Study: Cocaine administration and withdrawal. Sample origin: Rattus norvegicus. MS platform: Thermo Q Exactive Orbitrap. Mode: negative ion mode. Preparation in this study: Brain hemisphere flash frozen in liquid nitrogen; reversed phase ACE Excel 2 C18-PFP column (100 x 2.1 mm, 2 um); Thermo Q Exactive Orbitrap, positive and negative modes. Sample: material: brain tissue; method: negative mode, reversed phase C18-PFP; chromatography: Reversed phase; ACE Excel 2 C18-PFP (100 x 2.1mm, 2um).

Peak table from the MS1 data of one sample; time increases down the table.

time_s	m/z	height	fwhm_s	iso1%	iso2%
368	886.7	1.5e4	10	-	-
368	250.7	1.4e4	3	-	-
368	731.5	1.2e4	3	-	-
368	999.2	1.0e4	2	-	-
368	996.0	8.1e3	7	-	-
368	707.9	7.5e3	2	-	-
368	935.2	6.8e3	3	-	-
368	705.6	6.2e3	6	-	-
369	926.6	2.4e4	5	-	-
369	793.5	1.8e4	6	64	-
369	929.7	1.8e4	4	-	-
369	990.1	1.8e4	6	-	-
369	978.1	1.6e4	4	-	-
369	741.7	1.5e4	8	-	-
369	859.2	1.3e4	8	-	-
369	826.6	1.2e4	3	66	-
369	988.3	1.2e4	7	-	-
369	732.5	1.1e4	3	-	-
369	812.6	9.7e3	10	-	-
369	593.0	6.9e3	9	-	-
369	578.5	6.7e3	3	-	-
369	841.5	6.5e3	8	-	-
369	909.5	6.4e3	7	-	-
369	443.2	6.4e3	3	-	-
369	723.3	6.4e3	4	-	-
369	947.6	1.8e4	6	-	-
369	805.5	1.6e4	6	53	-
369	855.6	1.6e4	3	57	-
369	883.2	1.6e4	2	-	-
369	989.7	1.4e4	4	-	-
369	854.2	1.2e4	5	-	-
369	772.5	9.7e3	6	-	-
369	523.5	8.5e3	6	48	-
369	752.8	8.5e3	4	-	-
369	838.5	8.2e3	3	-	-
369	991.6	6.7e3	9	-	-
369	678.1	6.4e3	7	-	-
370	798.0	4.5e4	8	-	-
370	901.3	2.6e4	8	-	-
370	877.2	2.5e4	8	-	-
370	978.7	2.4e4	5	-	-
370	696.6	2.2e4	9	-	-
370	881.7	1.6e4	5	-	-
370	776.3	1.5e4	10	-	-
370	804.1	1.5e4	7	-	-
370	297.3	1.4e4	8	-	-
370	465.5	1.4e4	5	41	-
370	959.4	1.4e4	3	-	-
370	953.4	1.3e4	7	-	-
370	630.6	1.2e4	9	-	-
370	685.4	1.2e4	3	64	-
370	952.2	1.0e4	9	-	-
370	944.6	1.0e4	7	-	-
370	970.0	9.7e3	8	-	-
370	948.3	9.3e3	9	-	-
370	585.1	7.3e3	8	-	-
370	932.3	7.2e3	5	-	-
370	416.2	6.2e3	3	-	-
370	846.2	3.6e4	12	-	-
370	958.3	1.4e4	7	-	-
370	861.3	1.3e4	5	-	-
370	692.9	1.3e4	7	-	-
370	980.6	1.3e4	12	79	-
370	816.2	1.2e4	10	-	-
370	944.0	1.1e4	6	-	-
370	775.6	1.1e4	6	-	-
370	999.7	1.1e4	3	-	-
370	395.6	8.8e3	4	-	-
370	778.4	8.8e3	7	37	-
370	354.5	8.4e3	4	-	-
370	857.8	6.9e3	3	-	-
371	615.5	4.5e4	2	52	-
371	927.0	2.0e4	6	-	-
371	878.5	1.9e4	9	-	-
371	821.7	1.6e4	3	-	-
371	898.0	1.3e4	9	-	-
371	732.9	1.2e4	5	-	-
371	892.5	1.0e4	7	-	-
371	758.4	9.2e3	3	-	-
371	976.6	9.2e3	7	-	-
371	820.7	9.1e3	5	-	-
371	919.0	6.5e3	9	-	-
371	583.6	2.4e4	4	49	-
371	927.6	2.0e4	4	-	-
371	939.5	1.2e4	2	-	-
371	834.7	1.2e4	13	-	-
371	905.3	1.1e4	3	-	-
371	966.2	1.1e4	4	-	-
371	830.5	1.0e4	3	-	-
371	893.1	9.1e3	3	-	-
371	941.9	8.0e3	5	-	-
371	668.7	7.9e3	5	-	-
371	535.6	7.0e3	3	-	-
371	716.6	4.6e4	7	-	-
371	789.7	3.3e4	16	-	-
371	889.3	3.2e4	12	-	-
371	287.4	2.1e4	4	25	-
371	883.7	1.9e4	1	-	-
371	824.1	1.6e4	6	-	-
371	637.3	1.4e4	8	-	-
